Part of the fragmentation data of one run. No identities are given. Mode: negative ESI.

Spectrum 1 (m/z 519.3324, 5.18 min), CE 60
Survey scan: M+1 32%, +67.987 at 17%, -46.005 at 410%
m/z | Abundance
50.825 | 215
63.440 | 233
67.554 | 222
92.345 | 999
113.371 | 243
115.878 | 258
201.698 | 241
260.497 | 249
343.706 | 282
394.100 | 275

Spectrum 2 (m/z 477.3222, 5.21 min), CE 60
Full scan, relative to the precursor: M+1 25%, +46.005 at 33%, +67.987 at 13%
m/z | Abundance
61.987 | 240
76.219 | 230
78.632 | 204
91.450 | 218
92.342 | 999
93.406 | 247
143.289 | 256
172.239 | 233
194.140 | 228

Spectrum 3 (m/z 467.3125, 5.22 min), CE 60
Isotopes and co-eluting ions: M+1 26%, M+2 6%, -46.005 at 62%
m/z | Abundance
57.033 | 725
58.028 | 999
79.956 | 160
96.958 | 162
132.949 | 145
134.912 | 154
393.251 | 173
463.095 | 174

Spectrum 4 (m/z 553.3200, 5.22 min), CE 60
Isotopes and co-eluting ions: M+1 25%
m/z | Abundance
61.987 | 230
79.956 | 999
95.951 | 441
96.959 | 856
114.027 | 54
160.903 | 53
242.014 | 55
412.277 | 50
460.055 | 52

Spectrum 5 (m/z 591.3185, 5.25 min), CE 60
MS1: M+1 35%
m/z | Abundance
53.049 | 546
61.987 | 986
120.080 | 793
223.120 | 887
537.980 | 999
544.076 | 734

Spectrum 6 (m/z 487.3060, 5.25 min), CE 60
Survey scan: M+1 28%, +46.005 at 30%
m/z | Abundance
61.987 | 999
110.112 | 139
147.144 | 114
239.898 | 140
409.314 | 127
465.291 | 152
474.088 | 135

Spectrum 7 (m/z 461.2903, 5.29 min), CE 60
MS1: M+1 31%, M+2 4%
m/z | Abundance
175.183 | 694
179.144 | 764
414.035 | 734
450.094 | 999

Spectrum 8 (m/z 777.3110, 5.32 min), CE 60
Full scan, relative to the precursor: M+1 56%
m/z | Abundance
56.974 | 99
109.028 | 126
117.969 | 95
123.007 | 400
137.024 | 176
151.002 | 999
152.007 | 144
166.026 | 132
264.244 | 98
459.156 | 106
520.985 | 132
558.046 | 112
722.087 | 141

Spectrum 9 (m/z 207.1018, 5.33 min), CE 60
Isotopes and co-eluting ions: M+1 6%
m/z | Abundance
61.987 | 999
81.033 | 127
97.964 | 104
100.982 | 99
149.060 | 194
177.055 | 189

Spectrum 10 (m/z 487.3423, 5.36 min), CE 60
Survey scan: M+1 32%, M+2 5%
m/z | Abundance
77.944 | 281
180.065 | 376
192.237 | 253
487.340 | 999

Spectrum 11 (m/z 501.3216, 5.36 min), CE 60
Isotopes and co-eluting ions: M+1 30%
m/z | Abundance
54.999 | 119
61.987 | 999
96.958 | 183
250.256 | 166
344.020 | 138
403.882 | 136
501.320 | 587

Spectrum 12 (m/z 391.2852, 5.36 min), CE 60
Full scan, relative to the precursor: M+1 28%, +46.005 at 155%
m/z | Abundance
61.987 | 108
67.903 | 101
79.956 | 140
80.964 | 483
96.959 | 169
136.155 | 101
250.879 | 95
266.239 | 107
391.285 | 999

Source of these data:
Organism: Rattus norvegicus
MS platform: Thermo Q Exactive Orbitrap
Preparation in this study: Feces (100 mg) extracted with 75% methanol, sonicated, centrifuged and filtered; reversed-phase UPLC HSS T3 column, Thermo Q Exactive Orbitrap.
Time: 2 weeks
Dose: 0.315 g/kg body weight
Health: CCl4-induced liver fibrosis
Material: feces
Treatment: Rhododendron molle extract
Study: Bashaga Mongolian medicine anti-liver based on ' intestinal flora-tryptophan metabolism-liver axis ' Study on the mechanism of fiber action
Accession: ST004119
